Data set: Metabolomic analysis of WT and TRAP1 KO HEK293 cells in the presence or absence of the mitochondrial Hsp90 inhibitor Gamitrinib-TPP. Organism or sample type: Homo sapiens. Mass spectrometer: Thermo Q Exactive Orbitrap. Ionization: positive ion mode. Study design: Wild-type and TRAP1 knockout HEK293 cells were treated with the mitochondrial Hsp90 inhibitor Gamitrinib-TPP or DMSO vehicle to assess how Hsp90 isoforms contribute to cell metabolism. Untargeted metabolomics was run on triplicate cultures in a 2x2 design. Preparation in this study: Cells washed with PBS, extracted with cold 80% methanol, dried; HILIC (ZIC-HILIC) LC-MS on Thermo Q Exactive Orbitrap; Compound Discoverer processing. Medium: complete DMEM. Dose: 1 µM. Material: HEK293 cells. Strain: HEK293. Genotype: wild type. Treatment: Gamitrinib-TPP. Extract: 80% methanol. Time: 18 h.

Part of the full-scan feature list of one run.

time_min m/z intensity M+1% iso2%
12.84 144.138 4.0e4 - -
12.84 206.055 3.4e4 - -
12.84 158.118 3.3e4 - -
12.84 75.055 3.0e4 - -
12.84 279.005 2.6e4 - -
12.84 146.092 2.3e4 - -
12.84 251.069 1.8e4 - -
12.84 146.118 1.7e4 - -
12.84 87.055 1.6e4 - -
12.86 357.934 6.6e4 - -
12.86 117.066 3.6e4 - -
12.86 155.081 2.7e4 - -
12.86 260.011 2.2e4 - -
12.86 153.102 2.0e4 - -
12.88 680.766 2.7e4 - -
12.88 161.993 2.7e4 - -
12.88 337.893 2.4e4 - -
12.88 311.964 2.1e4 - -
12.88 418.864 2.0e4 - -
12.88 200.032 1.9e4 - -
12.90 323.090 4.4e4 - -
12.90 409.941 2.2e4 - -
12.90 171.138 1.9e4 - -
12.90 782.714 1.8e4 - -
12.93 353.920 1.8e5 - -
12.93 278.063 4.9e4 - -
12.93 206.066 4.0e4 - -
12.93 811.729 3.2e4 - -
12.93 416.872 2.8e4 - -
12.93 464.839 2.1e4 - -
12.95 460.824 2.2e5 - -
12.95 243.026 1.3e5 - -
12.95 578.774 9.6e4 - -
12.95 283.019 8.1e4 - -
12.95 498.809 7.6e4 - -
12.95 676.752 7.2e4 - -
12.95 562.815 5.5e4 - -
12.95 536.819 5.3e4 - -
12.95 476.798 5.2e4 - -
12.95 396.861 5.0e4 - -
